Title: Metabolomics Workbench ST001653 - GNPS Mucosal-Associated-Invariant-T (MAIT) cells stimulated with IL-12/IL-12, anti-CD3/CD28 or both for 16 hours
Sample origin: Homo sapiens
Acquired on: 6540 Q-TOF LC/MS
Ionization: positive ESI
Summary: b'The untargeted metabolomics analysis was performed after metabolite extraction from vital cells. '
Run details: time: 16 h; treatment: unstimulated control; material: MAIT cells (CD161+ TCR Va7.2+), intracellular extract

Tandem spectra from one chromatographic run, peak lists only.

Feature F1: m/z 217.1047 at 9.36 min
> 20 % | 74.9293,80.9475,84.9585,101.0594,137.0963,154.9001,217.1036
≤ 20 % | 96.0287,102.0104,155.0765

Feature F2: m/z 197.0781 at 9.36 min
> 20 % | 81.0694,96.0881,96.9591,113.9632,122.9474,130.8863,155.0824,161.0083
≤ 20 % | 96.9853,180.9185

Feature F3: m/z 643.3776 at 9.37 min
> 20 % | 184.1680,286.1808,620.7608,643.3811
≤ 20 % | 276.1792,466.9256,508.7623,590.8538,598.9133,599.6617

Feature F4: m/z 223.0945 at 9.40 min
> 20 % | 93.9716,94.0036,103.0931,138.9723,141.0198,145.0479,151.9225,171.0410,178.1210,223.0943

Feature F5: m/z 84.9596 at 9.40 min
> 20 % | 80.3037

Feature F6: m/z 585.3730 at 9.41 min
> 20 % | 404.2109,546.8916,585.3714
≤ 20 % | 285.1859,382.9357,496.3146,507.6880,525.6649,542.5229,570.1904

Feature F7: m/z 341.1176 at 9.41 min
> 20 % | 122.0731,133.0833,151.0334,186.9197,209.0771,211.0915,230.9014,261.8262,294.0368,341.1185

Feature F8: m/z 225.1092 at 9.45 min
> 20 % | 90.9746,96.9353,100.1120,138.9635,145.0490,158.8975,193.0803,225.1085
≤ 20 % | 120.0918,196.0842

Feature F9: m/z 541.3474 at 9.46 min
> 20 % | 140.1425,145.0495,326.1955,399.8005,405.6756,451.7451,470.7516,472.7170,541.3458
≤ 20 % | 275.1105

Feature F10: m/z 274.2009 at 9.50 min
> 20 % | 72.0432,88.0745,89.0770,126.0611,178.0647,185.1148,198.9268,220.8771,240.0155,255.8982

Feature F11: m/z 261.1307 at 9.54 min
> 20 % | 70.0641,261.1296
≤ 20 % | 72.0314,75.0635,88.0731,107.0476,125.0913,126.0564,139.9404,148.9090

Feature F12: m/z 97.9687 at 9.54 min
> 20 % | 62.9624,80.9723
≤ 20 % | 72.9380,80.9983,81.0211

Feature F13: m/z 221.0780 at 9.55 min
> 20 % | 84.0808,97.9442,133.9076,137.9615,145.0484,149.0194,151.9210,164.9644,175.0836,205.0808

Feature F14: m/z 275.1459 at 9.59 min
> 20 % | 81.0703,97.0731,99.0826,112.9880,115.0732,185.9540,188.1320,275.1479
≤ 20 % | 137.9644,187.1328

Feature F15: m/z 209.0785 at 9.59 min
> 20 % | 81.0529,84.9569,92.9651,149.0522,149.1181,153.8774,162.8441,165.1402
≤ 20 % | 81.0927,92.9837

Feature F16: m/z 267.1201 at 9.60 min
> 20 % | 101.9382,120.0811,123.0099,138.0923,169.1040,176.8862,193.8888,207.8504,210.9421,267.1189

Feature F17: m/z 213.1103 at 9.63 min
> 20 % | 83.0484,84.9589,96.9603,98.9601,109.9893,151.1093,213.1097
≤ 20 % | 112.0826,139.0843,185.0343

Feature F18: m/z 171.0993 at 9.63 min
> 20 % | 72.9375,90.9030,96.9597,97.9583,101.9403,110.9768,138.9631
≤ 20 % | 81.0695,112.9901,154.0679

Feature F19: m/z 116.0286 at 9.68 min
> 20 % | 60.9854,68.0069,68.0215,70.0666,72.9865,75.0028,92.0488,106.0628
≤ 20 % | 75.0207,92.0682

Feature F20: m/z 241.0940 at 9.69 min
> 20 % | 70.0660,78.9865,90.9069,98.9735,99.0063,109.0518,144.1036,166.0055,183.1194,196.0968

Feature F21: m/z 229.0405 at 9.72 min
> 20 % | 62.9838,75.0660,81.0684,84.9620,97.9803,136.0588,139.0725,188.1023
≤ 20 % | 183.0383,193.1201

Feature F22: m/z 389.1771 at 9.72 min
> 20 % | 224.1631,389.1759
≤ 20 % | 95.0844,116.0679,116.1065,140.1065,274.1088,275.9772,302.2398,313.2452

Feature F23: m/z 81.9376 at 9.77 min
> 20 % | 62.4818

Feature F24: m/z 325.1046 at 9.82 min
> 20 % | 86.0584,89.0588,121.0483,200.0211,202.8913,224.9148,248.0961,252.1204,279.8580,309.1665

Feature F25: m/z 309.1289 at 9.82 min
> 20 % | 74.9290,102.0910,120.0422,125.0548,136.9298,141.1492,141.9568,160.1333,175.0338,277.1516

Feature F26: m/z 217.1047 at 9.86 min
> 20 % | 81.0699,118.9210,120.0787,202.1058,217.1044
≤ 20 % | 81.0872,112.9909,116.9243,183.8138,202.1861

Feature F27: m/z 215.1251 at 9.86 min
> 20 % | 69.0682,81.9583,83.0474,84.9590,99.0433,102.0911,135.8696,155.0687
≤ 20 % | 140.9140,193.8785

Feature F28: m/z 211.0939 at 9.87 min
> 20 % | 72.9386,80.0242,84.9601,96.9612,131.9486
≤ 20 % | 72.9706,80.0625,122.9682,179.9894,187.7854

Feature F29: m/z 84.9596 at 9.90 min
> 20 % | 77.9419,79.9431
≤ 20 % | 79.0849

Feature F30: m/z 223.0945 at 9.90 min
> 20 % | 84.9582,134.9868,149.0236,149.0956,163.0922
≤ 20 % | 72.0794,96.9588,135.9080,152.0114,169.0956

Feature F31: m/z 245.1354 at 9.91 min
> 20 % | 86.0937,160.8926,245.1350
≤ 20 % | 160.9400,166.9571,166.9991,169.0549,176.9054,179.0563,213.2313

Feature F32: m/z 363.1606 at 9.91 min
> 20 % | 100.9889,111.0795,145.0143,189.0465,204.1320,260.8318,277.0918,321.1236,328.7946,363.1658

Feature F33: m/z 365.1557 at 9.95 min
> 20 % | 233.0688,365.1523
≤ 20 % | 87.0433,92.0563,189.0425,213.0020,277.0868,309.0679,347.1635,348.1370

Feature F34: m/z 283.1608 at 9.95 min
> 20 % | 89.0602,90.0622,95.9717,97.0545,97.0734,111.0783,123.1197,143.0293,193.8816,202.1020

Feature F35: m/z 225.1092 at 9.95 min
> 20 % | 90.9767,96.0194,97.0635,120.9102,120.9967,142.9330
≤ 20 % | 97.0990,99.9688,115.9687,147.1594

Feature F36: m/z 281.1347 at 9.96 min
> 20 % | 67.0514,82.9439,111.0145,123.1171,161.0812,167.9864,206.9365,212.9469,223.0897,266.0915

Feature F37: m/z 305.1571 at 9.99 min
> 20 % | 305.1567
≤ 20 % | 81.0695,90.9751,102.0912,133.0117,169.9010,172.0348,198.8328,259.9471,268.2895

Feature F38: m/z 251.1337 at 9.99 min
> 20 % | 80.0670,84.9583,97.0653,113.9612,188.9217
≤ 20 % | 190.9289,199.8433,205.1954,229.7483,242.9660

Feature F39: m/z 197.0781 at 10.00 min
> 20 % | 72.9860,80.9535,81.0700,84.0894,85.9449,87.9582,96.9599,99.0635,116.1049,180.0441

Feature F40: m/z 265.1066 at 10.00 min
> 20 % | 81.0681,96.0627,140.9951,142.1221,156.8929,182.8878,209.0747,220.1043,234.9743,265.1053

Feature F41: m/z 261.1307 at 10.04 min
> 20 % | 108.0401,155.0701,261.1287
≤ 20 % | 83.8718,84.9599,111.0784,132.9848,140.9004,160.9076,218.1357

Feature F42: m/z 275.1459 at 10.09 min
> 20 % | 85.0642,145.0149,166.8721,173.0457,185.0416,197.9032,212.1100,231.0872,248.1121,275.1470

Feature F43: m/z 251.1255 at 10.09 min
> 20 % | 83.0239,123.1146,135.0324,168.9090,193.0486,200.9179,211.0275
≤ 20 % | 135.0930,195.0331,235.0915

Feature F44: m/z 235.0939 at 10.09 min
> 20 % | 86.0967,88.0207,123.1235,133.9104,145.0173,162.0704,163.9219,175.9232,210.0863,220.1317

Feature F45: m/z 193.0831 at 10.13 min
> 20 % | 72.9364,85.9451,107.0481,118.0492,122.9684,132.0761,133.8967,137.1040
≤ 20 % | 135.0776,152.9032

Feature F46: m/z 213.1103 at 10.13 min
> 20 % | 84.9594,85.0661,108.0647,109.0627,124.9313,140.9167,144.9914,156.0990,213.1095
≤ 20 % | 198.0875

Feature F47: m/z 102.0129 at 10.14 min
> 20 % | 60.9859
≤ 20 % | 61.0170,61.2291,65.9643

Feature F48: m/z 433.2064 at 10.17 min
> 20 % | 155.0669,203.0597,377.1773,433.2027
≤ 20 % | 70.0640,72.0835,204.0681,220.9355,341.7901,357.7870

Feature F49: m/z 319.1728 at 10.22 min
> 20 % | 319.1703
≤ 20 % | 84.0433,86.0950,87.0994,111.0439,123.1154,152.1407,196.0019,236.1413,282.8831

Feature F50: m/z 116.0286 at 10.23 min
> 20 % | 60.9498,72.9861,75.0241,76.9276,86.0193,112.9878
≤ 20 % | 60.9816,86.0447,109.0334,113.0278

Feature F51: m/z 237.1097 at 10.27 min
> 20 % | 84.9608,154.9505,161.8938,164.9957,165.0868,168.9243,179.0691,181.0673,191.8563,227.0688

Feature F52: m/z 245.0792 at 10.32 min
> 20 % | 68.9811,72.0817,82.0720,86.0971
≤ 20 % | 80.9491,111.8777,169.0134,206.8992,213.1035,219.8223

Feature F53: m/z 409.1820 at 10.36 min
> 20 % | 84.0799,186.0496,265.1145,266.0523,277.0927,303.1120,345.1783,365.1368,391.1877,409.1810

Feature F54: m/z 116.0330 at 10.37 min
> 20 % | 60.9852,72.9863,75.0010,76.9270
≤ 20 % | 61.0197,73.0151,75.0356,75.0569,76.9556

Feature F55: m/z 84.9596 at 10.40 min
> 20 % | 63.9259,79.9416
≤ 20 % | 63.9571,70.0785

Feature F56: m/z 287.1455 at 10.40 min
> 20 % | 287.1457
≤ 20 % | 62.0570,84.9578,88.0767,90.9769,98.0599,123.1151,145.0482,191.8570,269.1114

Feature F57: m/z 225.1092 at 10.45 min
> 20 % | 96.0703,135.8675,136.9289,140.8934,145.1009,156.8904,166.9997,173.0580,225.1107
≤ 20 % | 156.9173

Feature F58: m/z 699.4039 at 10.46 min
> 20 % | 284.1852,699.4035
≤ 20 % | 84.0783,206.0984,216.1230,423.7068,599.3795,639.7151,655.5747,683.0271

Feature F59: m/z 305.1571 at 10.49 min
> 20 % | 305.1564
≤ 20 % | 90.9747,109.0655,123.1137,127.0752,202.1031,228.9078,236.1298,253.0078,289.1372

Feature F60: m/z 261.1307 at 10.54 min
> 20 % | 261.1295
≤ 20 % | 67.0537,80.0509,84.9571,99.0436,99.0861,122.0645,137.0230,197.1682,201.9149

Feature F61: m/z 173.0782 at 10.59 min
> 20 % | 60.0799,74.9289,84.9575,92.9021,96.9593,100.9307
≤ 20 % | 73.9606,96.9859,97.9259,134.0283

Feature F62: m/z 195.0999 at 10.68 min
> 20 % | 67.0177,85.9551,94.9412,109.9576,111.9258,123.0261,151.8645,152.9007
≤ 20 % | 113.9135,123.0572

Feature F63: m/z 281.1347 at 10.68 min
> 20 % | 84.0797,89.0610,113.0592,136.0617,200.8016,203.1106,241.0362,258.8424,263.8630,281.1330

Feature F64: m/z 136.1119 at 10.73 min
> 20 % | 60.9870,62.9812,72.9373,74.9998,81.9356,109.9409,120.0823,121.1193,122.0850,136.1102

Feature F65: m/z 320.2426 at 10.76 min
> 20 % | 71.0483,83.0857,109.0259,110.1013,175.1361,199.1312,213.1489,222.8814,223.0285,277.0946

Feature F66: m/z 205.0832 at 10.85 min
> 20 % | 84.9612,106.0647,122.9488,127.0529,149.0557,189.1417
≤ 20 % | 122.9995,136.1024,149.1071,189.1775

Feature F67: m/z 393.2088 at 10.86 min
> 20 % | 393.2061
≤ 20 % | 70.0638,74.0603,80.9462,217.1038,218.8716,224.9454,261.0332,289.1304,351.0979

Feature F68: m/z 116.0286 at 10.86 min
> 20 % | 73.0275,75.0023,90.9021
≤ 20 % | 73.0628,75.0371,75.0507

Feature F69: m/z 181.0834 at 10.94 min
> 20 % | 97.9680
≤ 20 % | 68.9311,71.9520,78.9509,101.9345,101.9475,108.9741,110.9727,140.9597,141.9353

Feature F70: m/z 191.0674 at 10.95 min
> 20 % | 84.9579,100.9929,105.0689,105.9619,128.9431,134.8880,134.9086,140.9098
≤ 20 % | 175.9169,176.0735

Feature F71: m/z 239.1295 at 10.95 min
> 20 % | 160.0945,166.9348,203.8035,225.0986,239.1257
≤ 20 % | 76.9890,89.1212,153.0467,166.9729,213.9941

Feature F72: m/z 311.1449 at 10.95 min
> 20 % | 124.0420,145.0474,154.0175,161.0115,183.0343,221.8861,249.1055,251.8954,261.8619,311.1470

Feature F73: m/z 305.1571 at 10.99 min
> 20 % | 72.9568,105.0327,115.0504,116.0008,123.1137,124.1187,127.0146,144.0099,159.0317,305.1552

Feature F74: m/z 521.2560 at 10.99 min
> 20 % | 521.2543
≤ 20 % | 102.0895,111.0781,148.0623,198.0874,214.9184,309.0601,394.3392,414.2399,487.8517

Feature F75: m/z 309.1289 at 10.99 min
> 20 % | 67.0531,90.9757,114.0616,117.9532,142.9901,204.9766,227.1367,241.1001,291.1173,309.1281

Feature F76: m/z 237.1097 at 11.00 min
> 20 % | 89.0581,123.1134,147.9995,153.9107,166.1192,178.9737,179.0260,221.1125,237.1071
≤ 20 % | 179.0410

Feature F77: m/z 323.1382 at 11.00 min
> 20 % | 71.0850,115.0749,137.0582,153.9771,168.8663,182.0824,284.8863,305.1317,307.1480,323.1399

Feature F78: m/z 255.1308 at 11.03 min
> 20 % | 88.0769,89.0583,98.0590,99.0449,112.0742,123.1140,140.1069,186.1465,188.9007,208.1276

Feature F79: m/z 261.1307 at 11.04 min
> 20 % | 171.0139,261.1295
≤ 20 % | 79.0694,81.0703,81.0932,121.0625,152.1048,202.8464,225.2482,245.9043

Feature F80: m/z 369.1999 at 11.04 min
> 20 % | 115.0399,129.0986,170.9240,192.8984,213.0862,216.1222,292.9224,324.2196,351.4131,369.1988

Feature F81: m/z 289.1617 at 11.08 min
> 20 % | 289.1604
≤ 20 % | 93.9480,95.0850,121.9564,160.9883,199.1334,200.1328,230.8721,260.1646,262.2188

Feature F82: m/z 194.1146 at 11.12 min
> 20 % | 67.0520,70.9568,84.9585,92.9658,110.9786,134.9105,154.9725
≤ 20 % | 70.9819,109.0238,160.8106

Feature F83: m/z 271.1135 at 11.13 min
> 20 % | 84.9597,88.0734,95.0856,123.0388,142.1577,166.0478,208.8510,227.8632,247.0458,255.9626

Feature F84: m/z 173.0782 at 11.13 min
> 20 % | 60.9850,68.0558,86.9529,92.9026,94.0725,96.9600,104.9514,131.9262,134.9523,159.0304

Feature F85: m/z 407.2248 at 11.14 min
> 20 % | 407.2253
≤ 20 % | 86.0972,120.0791,140.0653,224.8921,240.9803,277.0982,321.1718,331.1575,347.1799

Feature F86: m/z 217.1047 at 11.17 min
> 20 % | 80.9457,92.0487,100.1132,112.9229,118.9191,129.0502,136.9298,150.9836,155.0675,217.1049

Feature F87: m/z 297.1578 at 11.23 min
> 20 % | 155.0298,195.9820,207.1339,244.8805,267.1525,279.1188
≤ 20 % | 136.0115,179.0714,225.0868,249.8853

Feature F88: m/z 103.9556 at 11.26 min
> 20 % | 60.9872,62.9815,63.9268,78.0383,92.0615
≤ 20 % | 61.0203,64.8956,77.0372,78.0765,79.0519

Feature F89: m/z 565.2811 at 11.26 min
> 20 % | 565.2811
≤ 20 % | 136.0733,152.9830,202.1042,316.2439,330.9233,372.2233,395.8386,477.9792,485.2873

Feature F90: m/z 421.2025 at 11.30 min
> 20 % | 421.2050
≤ 20 % | 84.0785,87.0449,149.0209,184.1318,220.9328,361.1676,373.8447,376.7764,406.1874

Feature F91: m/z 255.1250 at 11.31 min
> 20 % | 96.9595,97.0636,109.0640,112.0763,139.0047,141.0712,166.0945,198.9281,208.1283,210.9268

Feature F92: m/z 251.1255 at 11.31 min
> 20 % | 84.9602,85.0608,123.1158,134.0287,174.9276,192.9573,195.0994,208.9119,213.0382,251.1260

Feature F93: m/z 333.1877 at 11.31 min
> 20 % | 139.0056,333.1916
≤ 20 % | 72.0795,145.0459,145.0986,253.1653,257.8103,257.8816,259.1667,314.9012

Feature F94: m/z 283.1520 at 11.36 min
> 20 % | 72.9366,139.0726,140.9597,174.9523,178.9428,197.8718,203.0595,238.9164,265.1405,283.1521

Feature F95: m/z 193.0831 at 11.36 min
> 20 % | 67.9460,68.9301,105.0869,109.9602,111.9841,139.0873,148.9085
≤ 20 % | 95.0387,102.8486,112.0062

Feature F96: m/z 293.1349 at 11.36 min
> 20 % | 80.9479,96.0784,139.0744,159.0257,160.0946,169.0966,189.0909,190.9357,191.0168,293.1374

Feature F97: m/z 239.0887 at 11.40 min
> 20 % | 83.0484,109.0285,132.0377,136.0624,154.0347,166.9596,180.0754
≤ 20 % | 89.1208,166.9931,234.8939

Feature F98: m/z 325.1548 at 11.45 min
> 20 % | 73.0666,81.0692,89.0585,95.0502,123.0404,123.1130,129.1012,136.0600,164.9286,325.1594

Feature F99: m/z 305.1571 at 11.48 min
> 20 % | 305.1558
≤ 20 % | 73.0264,84.9596,110.0084,112.9691,139.0699,224.8524,260.9678,286.9173,287.1247

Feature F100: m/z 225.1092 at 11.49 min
> 20 % | 90.9770,95.0584,101.9485,123.0417,137.1062,177.9492,183.0281,207.0991,225.1100
≤ 20 % | 209.0556
